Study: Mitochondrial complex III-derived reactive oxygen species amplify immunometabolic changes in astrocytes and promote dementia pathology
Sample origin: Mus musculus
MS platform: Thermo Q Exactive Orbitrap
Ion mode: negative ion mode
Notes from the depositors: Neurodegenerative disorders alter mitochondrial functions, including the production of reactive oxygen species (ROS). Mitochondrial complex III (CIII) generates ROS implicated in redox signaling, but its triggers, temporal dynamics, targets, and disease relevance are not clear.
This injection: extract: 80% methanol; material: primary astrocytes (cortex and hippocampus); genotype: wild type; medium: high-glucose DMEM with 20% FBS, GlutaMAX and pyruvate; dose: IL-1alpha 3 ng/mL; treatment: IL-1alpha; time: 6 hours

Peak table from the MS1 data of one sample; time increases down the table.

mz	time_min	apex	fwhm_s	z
137.940	10.87	1.2e5	13	-
390.885	10.87	1.1e5	5	-
361.045	10.87	1.0e5	9	-
173.082	10.87	9.4e4	18	-
369.971	10.87	9.4e4	6	-
124.051	10.87	9.0e4	49	-
365.929	10.87	8.6e4	6	-
395.999	10.87	8.4e4	6	-
213.017	10.87	8.0e4	17	-
263.124	10.87	7.9e4	11	-
88.988	10.87	7.4e4	26	-
162.023	10.87	6.0e4	6	-
407.124	10.87	5.8e4	6	-
148.061	10.89	4.6e5	12	-
451.086	10.89	3.6e5	9	-
152.872	10.89	3.2e5	24	-
285.986	10.89	3.0e5	8	-
232.924	10.89	2.6e5	37	-
154.869	10.89	2.5e5	25	-
300.039	10.89	2.4e5	19	-
416.178	10.89	2.3e5	8	-
487.050	10.89	2.3e5	9	-
171.066	10.89	2.0e5	14	-
188.093	10.89	1.6e5	13	-
142.910	10.89	1.5e5	12	-
137.892	10.89	1.3e5	27	-
215.045	10.89	1.2e5	11	-
147.041	10.89	1.0e5	6	-
104.024	10.89	8.5e4	8	-
284.990	10.89	8.1e4	11	-
127.076	10.89	7.9e4	13	-
319.969	10.89	7.6e4	6	-
396.114	10.89	5.5e4	11	-
254.882	10.89	5.4e4	5	-
212.928	10.91	5.1e5	11	-
288.909	10.91	4.4e5	9	-
135.895	10.91	3.6e5	30	-
102.020	10.91	2.4e5	51	-
379.100	10.91	2.2e5	13	-
190.039	10.91	1.6e5	20	-
180.088	10.91	1.4e5	13	-
339.086	10.91	1.3e5	8	-
287.911	10.91	1.3e5	11	-
103.040	10.91	1.2e5	110	-
256.919	10.91	1.1e5	7	-
96.966	10.91	9.3e4	12	-
367.927	10.91	9.2e4	6	-
163.978	10.91	9.1e4	5	-
96.973	10.91	8.5e4	8	-
376.101	10.93	4.3e5	13	1
194.906	10.93	2.7e5	11	-
201.952	10.93	2.4e5	11	-
329.965	10.93	2.2e5	12	-
132.900	10.93	2.1e5	25	-
137.986	10.93	2.0e5	24	-
161.981	10.93	1.8e5	12	-
245.052	10.93	1.7e5	11	-
174.953	10.93	1.6e5	7	-
391.076	10.93	1.6e5	8	-
164.002	10.93	1.5e5	8	-
231.027	10.93	1.5e5	13	-
283.068	10.93	1.2e5	15	-
556.164	10.93	1.1e5	9	-
329.075	10.93	9.6e4	8	-
509.044	10.93	9.1e4	5	-
216.135	10.93	9.0e4	11	-
218.049	10.93	8.7e4	11	-
259.958	10.93	8.6e4	10	-
135.971	10.93	7.7e4	26	-
522.169	10.93	7.3e4	7	-
136.051	10.93	6.3e4	12	-
154.880	10.93	6.0e4	14	-
169.834	10.93	5.5e4	15	-
237.124	10.95	3.6e5	15	-
250.093	10.95	2.9e5	17	-
170.833	10.95	2.8e5	17	-
293.099	10.95	2.4e5	9	-
150.023	10.95	2.3e5	7	-
100.946	10.95	1.8e5	23	-
182.012	10.95	1.7e5	11	-
334.055	10.95	1.7e5	14	-
162.077	10.95	1.6e5	13	-
331.962	10.95	1.6e5	11	-
133.014	10.95	1.5e5	33	-
278.000	10.95	1.3e5	11	-
114.056	10.95	1.2e5	27	-
273.101	10.95	1.2e5	17	-
199.979	10.95	9.6e4	11	-
189.077	10.95	9.2e4	18	-
204.033	10.95	7.6e4	15	-
195.089	10.95	7.6e4	12	-
308.050	10.95	6.2e4	6	-
157.036	10.95	6.1e4	11	-
436.992	10.95	6.0e4	6	-
267.024	10.97	4.5e5	8	1
360.087	10.97	3.1e5	11	-
163.991	10.97	3.0e5	11	-
104.063	10.97	2.6e5	9	-
168.836	10.97	2.0e5	14	-
172.830	10.97	1.5e5	17	-
324.982	10.97	1.2e5	7	-
346.055	10.97	1.1e5	19	-
170.997	10.97	9.7e4	21	-
425.070	10.97	9.6e4	8	-
286.069	10.97	9.1e4	23	-
379.034	10.97	8.0e4	9	-
434.995	10.97	7.6e4	6	-
187.097	10.97	7.4e4	31	-
446.151	10.97	5.5e4	6	-
216.067	10.99	4.3e5	10	-
332.059	10.99	3.8e5	15	-
272.054	10.99	3.5e5	12	-
664.117	10.99	1.0e5	10	-
326.979	10.99	9.5e4	7	-
239.140	10.99	7.8e4	17	-
203.092	10.99	7.6e4	15	-
305.064	10.99	6.3e4	11	-
174.829	10.99	6.1e4	13	-
309.109	10.99	5.6e4	11	-
303.083	11.01	3.8e5	14	1
132.954	11.01	3.7e5	10	-
274.051	11.01	1.2e5	10	-
292.084	11.01	8.2e4	7	-
455.073	11.01	5.8e4	6	-
131.957	11.01	5.8e4	6	-
173.045	11.01	4.8e4	14	-
116.035	11.03	5.9e5	20	-
397.114	11.03	1.7e5	8	-
284.098	11.03	1.3e5	11	-
383.021	11.03	8.3e4	8	-
175.085	11.03	7.2e4	10	-
101.024	11.05	4.4e5	29	-
127.003	11.05	1.2e5	39	-
177.981	11.05	9.6e4	38	-
157.062	11.05	7.7e4	15	-
381.023	11.05	7.5e4	8	-
275.993	11.05	6.5e4	10	-
142.014	11.05	4.6e4	14	-
127.015	11.07	5.3e5	133	-
130.087	11.07	4.1e5	252	-
299.099	11.07	1.8e5	13	-
239.115	11.07	1.1e5	11	-
153.868	11.07	8.1e4	10	-
167.836	11.07	7.4e4	11	-
213.099	11.07	7.3e4	6	-
277.991	11.07	5.7e4	7	-
136.863	11.07	5.3e4	4	-
566.086	11.07	5.1e4	5	-
517.018	11.07	4.2e4	6	-
124.040	11.09	5.6e5	25	-
156.912	11.09	2.1e5	33	-
459.060	11.09	1.6e5	8	-
345.141	11.09	1.4e5	10	-
287.101	11.09	1.4e5	11	-
158.910	11.09	1.1e5	10	-
439.074	11.09	7.5e4	8	-
564.089	11.09	7.1e4	6	-
155.865	11.09	6.2e4	11	-
644.122	11.09	6.1e4	6	-
519.015	11.09	4.5e4	5	-
433.088	11.09	4.2e4	7	-
437.077	11.11	1.2e5	8	-
461.056	11.11	1.2e5	8	-
620.143	11.11	1.0e5	7	-
622.140	11.11	6.8e4	7	-
184.061	11.11	6.5e4	46	-
94.972	11.11	6.3e4	84	-
171.077	11.11	5.0e4	15	-
216.099	11.11	4.5e4	10	-
216.013	11.11	4.4e4	8	-
401.101	11.13	4.3e5	11	1
228.064	11.13	4.0e5	12	-
159.066	11.13	1.7e5	36	-
584.167	11.13	1.5e5	8	-
85.029	11.13	1.5e5	24	-
280.036	11.13	1.2e5	14	-
242.090	11.13	8.9e4	9	-
115.076	11.13	6.7e4	89	-
642.126	11.13	6.5e4	8	-
377.112	11.13	5.9e4	19	-
205.072	11.13	5.2e4	19	-
169.040	11.13	4.9e4	9	-
767.232	11.13	4.8e4	5	-
338.000	11.13	4.5e4	4	-
336.002	11.13	4.3e4	7	-
179.035	11.13	3.9e4	11	-
122.025	11.15	4.5e5	69	-
78.959	11.15	2.6e5	10	-
116.972	11.15	1.5e5	38	-
708.185	11.15	1.1e5	8	1
123.056	11.15	9.8e4	93	-
364.023	11.15	9.2e4	15	-
891.250	11.15	7.3e4	6	-
730.159	11.15	6.4e4	8	-
401.129	11.15	5.8e4	23	-
586.163	11.15	5.5e4	6	-
182.058	11.15	5.2e4	12	-
855.273	11.15	4.6e4	6	-
243.077	11.15	4.0e4	8	-
135.045	11.17	2.6e5	29	-
122.985	11.17	2.5e5	13	-
286.104	11.17	1.9e5	13	-
175.061	11.17	1.6e5	15	-
425.145	11.17	1.5e5	9	-
672.208	11.17	9.8e4	9	-
334.126	11.17	9.7e4	18	-
525.118	11.17	6.0e4	7	-
129.092	11.17	5.0e4	12	-
163.015	11.17	4.2e4	13	-
134.047	11.19	4.6e5	93	-
76.521	11.19	3.0e5	7	-
243.098	11.19	1.8e5	13	-
306.105	11.19	1.4e5	18	-
356.103	11.19	9.6e4	26	-
360.046	11.19	8.9e4	7	-
547.101	11.19	6.3e4	13	-
979.289	11.19	5.7e4	9	1
547.085	11.19	5.6e4	8	-
151.051	11.19	5.3e4	25	-
154.051	11.19	5.1e4	26	-
298.028	11.19	4.1e4	18	-
199.072	11.19	4.1e4	11	-
119.025	11.19	4.0e4	18	-
384.091	11.19	4.0e4	9	-
306.091	11.21	5.6e5	15	1
304.060	11.21	1.6e5	19	-
354.053	11.21	7.6e4	9	-
244.059	11.21	6.6e4	9	-
101.061	11.21	5.5e4	19	-
135.020	11.21	5.3e4	20	-
341.109	11.21	5.2e4	23	-
366.019	11.21	5.0e4	9	-
149.994	11.21	4.6e4	18	-
165.030	11.21	4.2e4	17	-
521.131	11.21	4.2e4	14	-
154.027	11.23	4.3e5	13	-
333.059	11.23	1.8e5	20	-
818.204	11.23	1.5e5	13	1
511.124	11.23	1.1e5	17	-
283.264	11.23	8.8e4	86	-
587.118	11.23	4.8e4	8	-
796.226	11.25	5.3e5	11	1
76.521	11.25	3.3e5	9	-
426.161	11.25	1.0e5	11	-
129.030	11.25	5.9e4	9	-
232.082	11.25	5.1e4	6	-
272.089	11.27	5.3e5	19	1
115.040	11.27	3.6e5	45	-
83.025	11.27	2.2e5	109	-
288.065	11.27	2.2e5	30	-
241.012	11.27	1.2e5	14	-
123.902	11.27	1.0e5	33	-
254.078	11.27	6.6e4	17	-
555.116	11.27	6.4e4	8	-
386.002	11.27	5.9e4	14	-
87.055	11.27	4.2e4	11	-
248.033	11.29	3.0e5	15	1
306.052	11.29	2.8e5	18	-
388.066	11.29	2.0e5	11	1
92.975	11.29	1.8e5	106	-
171.020	11.29	9.5e4	44	-
230.022	11.29	8.0e4	14	-
242.985	11.29	7.5e4	82	-
114.936	11.29	6.8e4	11	-
127.040	11.29	6.7e4	65	-
257.176	11.29	6.4e4	34	-
82.041	11.29	6.2e4	13	-
548.094	11.29	5.1e4	8	-
167.046	11.29	5.1e4	26	-
942.220	11.29	4.3e4	5	-
794.262	11.29	4.0e4	12	-
146.025	11.31	1.6e5	39	-
636.130	11.31	8.2e4	14	-
185.082	11.31	8.2e4	30	-
113.061	11.31	5.4e4	9	-
325.990	11.31	4.7e4	11	-
177.034	11.31	4.6e4	19	-
157.025	11.31	4.3e4	8	-
324.093	11.33	5.9e5	14	1
635.140	11.33	4.2e5	13	1
403.059	11.33	3.6e5	17	1
406.001	11.33	2.3e5	12	1
404.052	11.33	1.7e5	15	1
657.110	11.33	1.1e5	15	-
637.126	11.33	8.1e4	8	-
310.076	11.33	7.4e4	13	-
344.032	11.33	6.3e4	25	-
633.179	11.33	5.8e4	8	-
179.046	11.33	4.8e4	18	-
256.236	11.33	4.7e4	23	-
611.198	11.35	1.7e5	11	1
90.028	11.35	8.0e4	53	-
335.074	11.35	7.0e4	11	-
334.071	11.35	6.3e4	5	-
658.166	11.35	5.4e4	5	-
177.078	11.35	5.2e4	6	-
260.088	11.35	4.3e4	14	-
160.061	11.37	3.9e5	4	-
114.936	11.37	7.2e4	11	-
164.035	11.37	5.7e4	63	-
377.001	11.37	5.7e4	14	-
410.049	11.37	5.5e4	12	-
388.000	11.37	5.0e4	13	-
173.056	11.37	4.5e4	5	-
366.042	11.37	4.4e4	7	-
263.088	11.37	4.1e4	7	-
737.242	11.37	4.0e4	7	-
326.097	11.39	1.3e5	13	-
554.176	11.39	1.3e5	9	-
431.090	11.39	1.2e5	19	-
211.001	11.39	6.0e4	9	-
133.052	11.39	5.9e4	25	-
327.076	11.39	5.3e4	14	-
205.989	11.39	4.4e4	8	-
475.112	11.41	1.5e5	11	1
203.992	11.41	8.4e4	14	-
154.087	11.41	8.3e4	93	-
576.159	11.41	7.2e4	9	-
128.030	11.41	7.2e4	9	-
152.046	11.41	4.1e4	26	-
593.143	11.43	4.1e5	13	1
475.097	11.43	3.6e5	13	1
329.111	11.43	3.3e5	13	1
382.550	11.43	3.0e5	13	2
202.072	11.43	1.3e5	13	-
146.030	11.43	1.1e5	7	-
146.060	11.43	1.1e5	11	-
416.115	11.43	9.7e4	11	-
497.094	11.43	8.8e4	13	-
426.035	11.43	8.2e4	21	-
305.099	11.43	8.1e4	9	-
766.106	11.43	7.3e4	9	-
430.159	11.43	6.9e4	13	-
391.020	11.43	6.6e4	7	-
106.041	11.43	5.8e4	84	-
413.080	11.43	5.6e4	12	-
344.076	11.43	4.8e4	9	-
476.165	11.43	4.7e4	5	-
129.032	11.43	4.5e4	14	-
141.056	11.43	4.3e4	38	-
122.025	11.45	4.5e5	9	1
116.072	11.45	3.4e5	43	-
280.103	11.45	2.8e5	15	1
293.099	11.45	2.6e5	9	-
497.078	11.45	1.3e5	13	1
227.960	11.45	8.0e4	12	-
343.090	11.45	7.7e4	13	-
94.030	11.45	7.4e4	57	-
184.970	11.45	5.9e4	9	-
498.133	11.45	5.6e4	9	-
141.067	11.45	4.4e4	12	-
183.970	11.47	5.5e5	14	-
228.036	11.47	4.3e5	15	-
168.027	11.47	4.0e5	14	-
204.004	11.47	2.6e5	19	-
228.049	11.47	2.5e5	14	-
269.075	11.47	1.6e5	11	-
126.020	11.47	1.4e5	107	-
250.019	11.47	1.3e5	13	-
488.162	11.47	1.3e5	13	1
185.056	11.47	1.0e5	15	-
416.128	11.47	9.3e4	9	-
322.071	11.47	9.1e4	9	-
156.001	11.47	9.0e4	77	-
230.034	11.47	7.5e4	11	-
327.997	11.47	7.2e4	13	-
206.012	11.47	6.7e4	11	-
484.103	11.47	6.5e4	9	-
125.044	11.47	6.1e4	18	-
185.093	11.47	4.9e4	8	-
156.005	11.47	4.7e4	71	-
136.051	11.47	4.5e4	32	-
438.110	11.47	4.4e4	7	-
308.098	11.49	4.3e5	9	1
337.062	11.49	3.6e5	12	1
337.050	11.49	3.0e5	13	1
244.022	11.49	2.6e5	11	-
201.981	11.49	2.4e5	13	-
363.097	11.49	1.2e5	13	-
427.156	11.49	1.0e5	11	-
86.025	11.49	8.6e4	95	-
364.036	11.49	7.7e4	13	-
441.099	11.49	7.4e4	8	-
173.045	11.49	7.0e4	18	-
317.057	11.49	6.9e4	9	-
137.940	11.49	4.0e4	25	-
146.093	11.51	3.1e5	11	-
135.045	11.51	2.8e5	380	1
320.011	11.51	2.3e5	13	-
193.035	11.51	1.7e5	18	-
331.055	11.51	1.5e5	11	-
455.095	11.51	1.4e5	9	-
100.004	11.51	1.4e5	93	-
164.071	11.51	1.2e5	94	-
96.009	11.51	1.0e5	90	-
246.971	11.51	7.4e4	11	-
615.124	11.51	5.8e4	11	-
462.121	11.51	5.7e4	7	-
243.044	11.51	5.3e4	30	-
243.976	11.51	4.2e4	12	-
